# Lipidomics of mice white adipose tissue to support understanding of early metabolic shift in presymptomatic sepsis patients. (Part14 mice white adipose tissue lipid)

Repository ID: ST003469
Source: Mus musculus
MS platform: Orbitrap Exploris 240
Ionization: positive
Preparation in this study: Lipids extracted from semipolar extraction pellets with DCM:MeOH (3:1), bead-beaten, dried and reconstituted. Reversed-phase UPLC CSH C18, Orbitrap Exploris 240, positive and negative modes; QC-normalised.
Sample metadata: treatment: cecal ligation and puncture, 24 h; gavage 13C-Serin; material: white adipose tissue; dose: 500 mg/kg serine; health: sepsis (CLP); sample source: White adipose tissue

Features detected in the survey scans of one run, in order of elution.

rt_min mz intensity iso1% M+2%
6.62 812.616 3.3e6 38 -
6.62 700.491 2.6e6 48 14
6.62 780.551 2.6e6 38 -
6.62 720.496 2.3e6 48 -
6.62 738.543 2.1e6 - -
6.62 790.533 1.6e6 40 -
6.62 734.569 1.6e6 57 -
6.62 684.494 1.3e6 37 -
6.62 692.502 1.3e6 - -
6.62 700.551 1.3e6 56 -
6.62 692.583 1.3e6 57 -
6.62 641.474 9.7e5 42 -
6.62 726.543 9.2e5 - -
6.62 834.592 8.5e5 - -
6.62 668.462 8.3e5 - -
6.62 710.510 8.2e5 50 -
6.62 858.600 7.4e5 81 -
6.63 722.570 2.4e6 48 -
6.63 708.497 2.3e6 - -
6.63 616.493 1.5e6 51 -
6.63 788.560 1.5e6 53 -
6.63 552.499 1.3e6 - -
6.64 524.468 1.6e6 52 -
6.64 534.488 1.4e6 - -
6.64 584.466 1.3e6 - -
6.64 670.480 1.3e6 - -
6.64 553.503 7.7e5 - -
6.64 767.543 7.3e5 - -
6.65 810.601 1.3e6 55 -
6.65 574.480 1.1e6 - -
6.65 507.440 7.4e5 - -
6.65 295.227 7.4e5 - -
6.66 202.078 5.6e6 12 -
6.66 804.552 2.4e6 49 -
6.66 712.525 2.3e6 41 -
6.66 749.527 2.1e6 - -
6.66 371.264 1.3e6 43 -
6.66 719.009 1.1e6 48 -
6.66 1341.971 7.6e5 77 -
6.66 728.558 7.0e5 50 -
